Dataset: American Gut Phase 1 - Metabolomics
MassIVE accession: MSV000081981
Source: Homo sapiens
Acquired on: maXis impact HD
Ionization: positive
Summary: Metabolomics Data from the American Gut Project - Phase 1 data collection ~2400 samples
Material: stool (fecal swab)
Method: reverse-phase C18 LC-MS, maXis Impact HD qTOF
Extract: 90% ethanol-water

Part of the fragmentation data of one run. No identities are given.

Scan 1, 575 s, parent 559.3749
M/Z|I
559.3832|999
87.0447|231
124.0847|186
264.2652|165
556.5236|163
556.3689|158
515.3210|140
557.4043|119
544.5110|107
557.4472|107
140.0426|92
206.1414|81
226.0672|81
411.2883|81
457.2781|79
282.2855|71
264.2348|69
267.1363|69
470.3552|69
203.1276|66
235.1660|66
498.9379|66

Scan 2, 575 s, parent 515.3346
M/Z|I
512.5048|999
513.5109|636
283.2596|562
112.1166|413
307.8574|339
321.2738|339
274.2780|297
329.2260|289
160.1131|264
85.1009|256
275.2809|256
497.3385|231
252.2631|215
347.0061|215
386.3519|215
469.3106|198
494.4978|198
223.1748|182
256.2575|182
271.2839|173
299.1016|173
396.3650|173

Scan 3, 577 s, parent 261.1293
M/Z|I
261.1311|999
168.1039|60
132.0077|48
135.0796|43
235.0841|43

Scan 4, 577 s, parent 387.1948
M/Z|I
387.2004|999
385.2599|61
251.8334|56
341.1996|54
113.1319|48
341.1655|46
371.0974|46
296.1724|36
329.1644|36
372.7061|36
215.1802|35
361.1436|35
385.1044|33
140.0687|31
277.2208|30
338.3342|28
369.3455|28
237.1518|26

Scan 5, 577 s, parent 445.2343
M/Z|I
443.3399|999
399.2304|645
289.2782|406
341.1956|385
359.0320|354
443.1226|312
442.3661|291
360.4214|187
299.0611|177

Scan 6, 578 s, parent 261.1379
M/Z|I
190.0588|999
215.8900|838
179.0730|773

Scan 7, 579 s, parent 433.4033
M/Z|I
98.9848|999
116.9980|125
431.3536|117
81.0697|65
267.1747|59
165.0535|53
431.2655|50
191.0675|36
373.1789|36
376.2895|36
95.0847|35
377.3256|35
133.0845|33
147.0750|26
162.0661|26
377.2716|26
180.0791|24
191.1079|24
231.1302|24
283.2564|24
107.0684|23
167.0680|23

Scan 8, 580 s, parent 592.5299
M/Z|I
592.5231|999
310.3091|456
590.5615|259
589.3786|239
590.5215|176
289.8912|169
90.9739|142
590.3533|142
89.0592|135
590.4423|124
200.8705|118
590.4033|114
227.1267|107
590.7531|107
211.0915|104
256.2273|104
114.0563|97
197.0116|97
267.1745|97
590.0569|97
330.3407|93
331.0781|93

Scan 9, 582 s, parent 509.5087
M/Z|I
509.5061|999
282.2819|601
254.2504|474
271.2781|221
255.2538|189
283.2735|141
283.1774|130
132.0921|100
507.8056|100
177.1064|91
281.2976|91
226.2107|85
264.7713|82
265.0999|82
439.1945|82
283.3100|80
450.2243|80
481.2688|80
506.9862|80
119.0071|77
225.2346|77
90.0645|71

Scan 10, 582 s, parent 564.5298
M/Z|I
561.3289|999
310.3103|958
282.2820|498
546.5289|484
562.3291|484
284.2961|388
311.3165|323
515.3118|275
283.2842|185
309.3281|158
562.5182|144
327.3415|137
528.5229|127
309.2928|110
407.2338|110
81.0703|106
266.2866|106
299.2532|106
299.3152|103
302.3112|103
547.5228|103
299.2886|100

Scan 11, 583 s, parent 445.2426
M/Z|I
445.2418|999
443.3309|244
443.3014|219
399.2329|116
341.1808|77
245.1566|71
344.3277|55
349.0391|53
428.3158|46
442.3922|46
443.4120|46
418.4843|45
443.2552|43
443.7382|43
371.2363|37
330.9827|36
393.3416|34
208.0593|30

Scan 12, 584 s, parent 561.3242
M/Z|I
561.3278|999
559.3821|824
310.3121|163
515.3224|147
559.5225|127
266.2774|86
255.2309|70
284.2834|70
379.1562|69
413.3752|66
282.2776|64
457.3738|59
558.8508|58
86.0643|55
85.1028|47
557.4312|45
263.8336|44
546.5616|44
311.3193|41
117.0941|38
228.1223|38
243.2861|36

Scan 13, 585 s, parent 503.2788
M/Z|I
503.2860|999
501.3083|134
501.3865|114
295.1537|80
500.4307|78
457.2755|68
313.2027|60
227.1792|58
458.2896|52
432.3628|47
152.0706|43
374.0688|43
350.3137|39
301.2169|35
399.2044|35
457.9696|31

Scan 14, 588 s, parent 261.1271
M/Z|I
200.0868|999

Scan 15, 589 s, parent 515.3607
M/Z|I
515.3540|999
512.4712|144
409.2762|71
204.0776|66
111.0457|64
349.2710|57
443.2303|57
188.1564|55
190.8998|55
274.2639|55
446.9792|53
470.3187|53
256.2741|49
219.2074|46
289.1261|46
228.2495|44
469.3582|44
513.4294|40
339.1203|38
497.2581|38

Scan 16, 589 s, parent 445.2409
M/Z|I
445.2428|999
443.2937|253
443.3383|253
425.1635|91
385.9367|80
241.1120|71
282.7928|64
119.0893|57
442.4401|55
402.2426|53
341.1894|51
399.2205|51
245.1451|46
204.9649|44
261.1283|44
325.2258|42
226.0430|40
277.0485|36
403.2019|36
177.0953|35
331.2594|35
227.0758|33

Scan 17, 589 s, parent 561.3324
M/Z|I
559.3824|999
561.3253|780
559.5256|178
310.3085|104
282.2852|83
457.2710|83
515.3239|77
184.8956|66
124.0869|52
284.2745|52
525.8961|52
559.1885|50
279.2335|47
313.1908|46
431.2480|44
193.1598|42
474.2744|36
547.6166|36
195.1039|35
226.1156|35
281.3028|35
419.1192|35

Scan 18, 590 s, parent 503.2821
M/Z|I
503.2851|999
458.2863|134
457.2753|126
175.1500|110
501.3377|110
185.1019|102
399.2566|94
337.2419|86
500.5058|70
235.0364|67
293.1676|67
434.7925|67
191.0993|64
272.9026|64
392.1641|64
103.0385|62
133.0945|59
437.2638|59
501.2613|54
501.4114|54
500.4409|51
218.9843|48

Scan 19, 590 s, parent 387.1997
M/Z|I
387.1991|999
385.2650|351
341.2036|112
240.2730|72
82.9460|57
384.9951|55
149.1292|51
203.0619|50
341.1698|48
83.0854|46
346.9497|46
317.0575|44
136.1051|40
219.1221|39
339.3428|37
363.1578|37

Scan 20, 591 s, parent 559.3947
M/Z|I
515.3118|999
556.3783|641
514.3745|481
203.1321|432
557.8134|370
124.0857|358
552.7823|333
557.3683|333
259.8647|321
293.1433|321
295.1886|321
469.1657|321
518.3787|321
319.1556|308
285.1278|284
343.6986|284
441.2184|284
544.5256|284
87.0414|271
435.3398|259
520.9553|259
557.4140|259

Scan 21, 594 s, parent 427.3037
M/Z|I
427.3055|999
425.2117|105
425.2756|105
408.2927|102
77.0041|93
83.0867|80
365.1519|80
336.3219|77
85.0997|74
165.0914|65
177.1277|62
178.0908|62
402.3498|62
204.1118|59
408.7462|59
425.1567|56
219.2153|53
203.1122|49

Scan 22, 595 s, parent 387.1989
M/Z|I
387.2025|999
385.2584|265
341.1928|244
173.2146|84
259.1031|64
253.1037|62
329.2104|62
304.9907|55
286.1152|50
296.1860|48
299.1489|46
342.2084|43

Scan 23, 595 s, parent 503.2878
M/Z|I
503.2822|999
501.3995|195
457.2798|189
501.3309|97
354.2333|73
412.2763|65
457.9284|59
198.0866|55
500.3646|55
392.9254|50
483.2401|46
295.1570|40
446.2437|40
458.2888|38
483.4073|36
438.4476|34

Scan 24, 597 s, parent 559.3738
M/Z|I
559.3804|999
557.3851|89
358.0822|52
486.6572|48
87.0037|45
556.8981|45
106.9645|44
556.3900|42
162.1014|41
557.4341|41
279.1814|40
135.0785|38
457.1467|38
157.1230|37
203.1176|37
516.3235|37
394.9154|35
544.4261|35
225.0479|34
297.1237|34
469.3190|34
116.0716|32

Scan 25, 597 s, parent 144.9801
M/Z|I
121.9656|999
144.9819|128
131.9548|110
105.9555|35

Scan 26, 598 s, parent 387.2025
M/Z|I
385.2588|999
341.2035|607
385.3048|238
283.1519|192
339.3446|177
299.1542|154
304.3137|138
343.2021|138
223.1067|123

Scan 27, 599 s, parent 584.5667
M/Z|I
584.5659|999
298.3128|524
566.5410|412
548.5400|275
582.3719|269
558.0370|237
268.2679|175
567.5555|153
582.8694|140
310.9861|131
281.2986|115
284.2538|115
437.1735|103
549.5456|103
175.1320|100
166.1288|97
322.2803|94
142.1204|91
277.1006|91
204.1758|87
206.1327|87
450.2428|87

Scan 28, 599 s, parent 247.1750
M/Z|I
124.0877|999
165.1143|181
189.1154|144
148.0871|63
125.0936|54
94.0675|50
207.1410|44
206.1423|38

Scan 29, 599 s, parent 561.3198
M/Z|I
561.3278|999
559.3800|560
559.5125|208
264.2694|201
546.5217|126
515.3084|97
282.2747|86
327.3318|69
457.2817|66
174.1228|58
311.2385|53
427.2770|53
310.3145|50
528.5127|48
360.1678|44
544.9064|44
546.4590|41
87.0482|39
416.2139|37
516.3308|37
558.3528|37
547.6379|36

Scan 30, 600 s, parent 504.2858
M/Z|I
504.2918|999
457.2761|765
501.3427|413
399.2159|214
215.1270|193
502.3327|193
351.2125|179
266.9837|172
341.1986|165
502.3748|165
437.1985|158
438.2291|158
369.2320|152
388.8334|152
501.2268|145
502.4790|145
175.0923|131
250.2206|131
252.2536|131
400.3635|131
334.9605|124
357.1857|124

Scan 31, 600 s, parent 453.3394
M/Z|I
453.3343|999
187.0350|429
311.0860|88
451.3282|73
205.0486|66
409.0235|66
391.2279|62
170.9571|57
178.1067|52
204.9898|52
250.0327|52
393.2268|50
187.0728|47
166.0858|43

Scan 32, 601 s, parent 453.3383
M/Z|I
453.3335|999
187.0360|469
188.0440|125
87.0450|79
391.2134|79
451.2318|76
206.0499|74
450.9915|74
218.9121|69
188.1047|56
283.0431|54
140.0656|52
322.9696|49
437.4261|49

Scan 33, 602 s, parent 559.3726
M/Z|I
559.3804|999
87.0451|162
515.3167|144
556.3727|69
516.3286|64
557.3991|61
171.1447|47
241.1638|44
196.0225|39
512.3684|39
552.3283|39
88.0460|37
137.0570|36
167.0670|36
195.0414|35
242.2779|35
284.8109|35
393.0101|35
260.0872|33
469.3178|32
256.0063|30
501.3340|29

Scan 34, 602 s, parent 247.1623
M/Z|I
124.0879|999
183.2070|103
206.1412|93
165.1134|65
125.0932|47
148.0859|40
163.0015|40
175.1159|37
231.1438|34
190.1231|33
191.1202|32
206.1118|26

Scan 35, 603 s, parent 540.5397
M/Z|I
540.5350|999
522.5227|558
537.5342|267
298.3153|173
266.2825|157
523.5255|132
538.3420|132
283.2856|125
280.2977|121
538.5479|111
538.5099|105
285.2983|92
282.2821|71
284.2599|71
204.0654|63
504.5048|63
126.1374|61
251.9727|61
467.2723|61
89.0570|59
264.2758|59
520.3372|59

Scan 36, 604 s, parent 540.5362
M/Z|I
540.5393|999
522.5229|521
523.5325|312
282.2756|220
284.2939|178
256.2606|135
479.3221|116
538.5204|113
87.0462|92
266.2935|89
538.3423|85
242.2506|68
299.3060|67
299.3307|65
186.1286|63
538.7994|61
176.9762|53
538.8398|53
498.9618|51
310.3040|50
81.0721|48
288.2939|48

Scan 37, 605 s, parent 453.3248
M/Z|I
187.0389|999
189.0473|204
82.9447|199
189.0884|199
199.1768|165
451.2329|165
216.9266|160
223.0091|131
297.9983|121
322.2814|121
450.2404|121
450.9794|121
262.9626|116
316.9189|116
337.8525|116
391.1833|116
451.3326|116
390.9585|112
398.1512|112
85.0290|102
256.2337|92
392.2128|92

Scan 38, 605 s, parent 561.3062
M/Z|I
559.3796|999
515.3218|121
559.5137|92
252.2692|70
394.2261|70
201.1729|54
343.7669|54
457.2875|54
135.1192|51
125.0568|48
547.5271|48
299.3098|47
559.1530|47
183.0609|44
461.2084|44
497.2253|44
548.2120|42
253.0162|36
366.8732|36
308.2881|34
311.2923|33
457.1163|33

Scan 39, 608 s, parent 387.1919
M/Z|I
385.2568|999
341.1754|368
82.9444|337
385.3289|251
80.9466|221
218.1989|202
371.2330|172
315.3083|147
283.1548|135
341.1308|104
342.1898|104
343.8813|104

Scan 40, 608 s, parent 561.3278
M/Z|I
561.3265|999
559.3788|955
559.5200|165
457.2795|83
515.3132|78
516.3307|78
479.3299|76
310.3110|58
355.1757|54
527.0112|44
489.0539|42
90.9772|41
281.3074|41
508.0752|41
559.8016|41
501.3952|39
282.2858|36
313.1545|34
472.3469|34
311.2510|32
425.1068|32
466.2446|32

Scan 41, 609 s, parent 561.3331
M/Z|I
559.3793|999
559.5111|197
515.3210|142
559.0223|69
437.1968|65
458.2909|60
189.1228|56
415.2297|56
559.2651|56
547.3212|55
310.3151|53
518.9622|53
467.8172|51
148.0594|50
466.1938|50
124.0882|48
489.0457|48
512.9205|48
142.9491|46
359.0994|46
105.0687|43
217.0458|43

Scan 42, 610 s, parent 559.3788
M/Z|I
559.3777|999
515.3082|112
557.3652|94
557.3983|80
493.2639|78
516.3237|78
419.4585|74
517.9931|62
556.5489|58
557.4946|58
556.4821|56
522.9576|54
158.9602|52
258.1079|50
285.3048|50
470.3242|48
313.1890|46
399.2324|46
203.1283|44
556.9952|44
190.1637|40
389.3428|40

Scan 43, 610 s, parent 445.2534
M/Z|I
399.2328|999
443.3178|965
404.9799|384
427.3690|325
274.2743|282
400.2603|256
378.9000|239
443.2321|231
227.9599|213
442.2842|196
216.9217|188
233.2274|179
311.1824|179
427.2097|154

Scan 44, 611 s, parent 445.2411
M/Z|I
445.2411|999
443.3353|288
399.2369|220
443.3034|114
400.2395|68
133.0908|53
211.0905|52
442.7310|48
178.0382|46
353.2342|46
210.0792|44
292.1158|44
239.9159|41
357.1882|41
184.9776|39
207.0363|39
279.0625|39
343.1812|39
430.3444|36
82.9437|30
125.9784|30

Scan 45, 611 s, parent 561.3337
M/Z|I
559.3815|999
559.5157|348
515.3151|93
559.3052|93
240.1276|75
513.3396|60
516.3237|52
130.9547|47
341.2002|47
167.0751|45
125.1317|42
214.1197|41
479.3287|41
501.1215|40
413.2657|38
109.1011|37
299.2918|37
310.3158|36
530.9119|36
159.1042|34
278.2784|34
517.2700|34

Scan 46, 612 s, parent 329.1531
M/Z|I
283.1508|999
327.2118|585
327.3803|555
158.9722|343
327.1264|333
88.0744|313
91.0520|282
247.1315|262
158.9548|242
282.2762|242
218.8811|232
255.1242|222
90.9722|202
149.0656|202
241.1025|182
269.1509|172

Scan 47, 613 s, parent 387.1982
M/Z|I
387.1999|999
341.1944|185
385.2613|164
121.1144|53
166.9901|40
175.0352|36
89.0608|35
133.0842|35
161.0165|35
299.1450|35
385.2256|35
345.1987|33

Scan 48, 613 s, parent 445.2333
M/Z|I
399.2389|999
443.2982|887
443.3352|775
341.1985|581
389.2723|428
180.0650|387
426.9040|336
210.0483|286
261.1048|286
185.8883|265
424.7978|245
90.9774|224
374.9930|204
443.1935|194
442.4414|184
443.2458|184

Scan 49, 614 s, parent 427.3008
M/Z|I
427.3048|999
190.9016|128
258.9521|108
226.9504|97
190.0834|85
425.2693|85
192.8993|83
387.0044|74
109.1049|71
408.2887|65
257.1528|54
286.9903|51

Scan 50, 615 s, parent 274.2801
M/Z|I
256.2639|999
88.0735|956
217.0860|760
107.9680|586
185.8888|543
157.0522|456

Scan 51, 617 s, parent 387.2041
M/Z|I
387.1991|999
385.2560|216
283.1490|63
341.2107|51
216.9227|48
80.9493|44
308.9738|41
299.0572|39
205.0904|38
304.9826|37
218.9199|34
206.7738|30
341.1769|30
203.1786|27
237.1083|24

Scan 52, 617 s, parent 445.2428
M/Z|I
445.2434|999
443.2938|112
443.3316|99
399.2337|53
400.2419|51
443.1527|47
140.0481|36
353.2285|34
202.0020|33
277.1800|30
341.2019|30
216.9248|29
175.0327|26
158.9641|25
283.1328|22
341.1415|22
443.0396|22
442.9937|21

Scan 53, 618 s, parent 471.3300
M/Z|I
471.3308|999
469.3246|122
300.9723|114
283.1788|97
469.2146|65
469.5033|63
244.8438|53
427.2650|49
344.3555|46
451.3383|40
390.9890|38
430.9806|36
468.4119|36

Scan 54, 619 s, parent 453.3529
M/Z|I
187.0378|999
187.0172|297
188.0388|297
451.2117|269
450.4276|241
399.2601|227
450.9401|191
451.3120|184
450.2614|156
424.3885|149
372.9745|142
383.0803|128
440.3655|128
450.2998|120

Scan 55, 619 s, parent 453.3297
M/Z|I
453.3337|999
187.0388|739
392.1994|72
311.9541|68
344.8162|50
319.0041|47
451.2098|47
132.0791|45
398.0330|45
451.2480|45
267.1082|43
412.2793|43
188.0348|39
205.0536|34
98.9832|32
451.2987|32
215.1616|30
338.0020|30
386.2650|29

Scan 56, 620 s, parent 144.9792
M/Z|I
121.9668|999
144.9814|306
131.9633|219
122.9651|48
94.0223|33
115.9620|24

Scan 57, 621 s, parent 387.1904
M/Z|I
385.2539|999
320.9844|220
261.1023|190
278.9682|190
385.2991|184
342.1819|149
151.1513|137
363.1259|131
385.1684|131
385.2113|125
338.0203|119
341.1812|101

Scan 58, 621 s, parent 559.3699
M/Z|I
515.3170|999
557.3550|978
557.3889|853
353.2529|749
516.3174|749
282.7021|687
338.4090|687
208.9708|583
198.9799|541
294.9355|541
165.0898|520
513.3856|520
557.4240|500
516.9649|478
317.3213|437
557.7403|437
140.0461|416
281.2899|416
389.0040|416
428.4346|416
557.4905|416
230.9846|374

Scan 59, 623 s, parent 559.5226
M/Z|I
559.5192|999
557.4068|122
556.3726|79
191.7813|77
124.0864|75
469.2932|64
418.9983|60
557.3090|60
515.3191|55
553.7442|55
494.9458|51
514.8991|51
99.0823|47
515.2979|45
537.5401|45
458.2858|40
87.0467|38
178.0120|38
360.0173|38
533.3328|38
541.4193|38
457.2793|32

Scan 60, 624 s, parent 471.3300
M/Z|I
471.3283|999
425.4545|55
432.9947|55
469.3359|52
369.2290|50
187.0407|44
415.1712|41
166.8654|38
400.9991|32
453.0683|32
379.2051|28
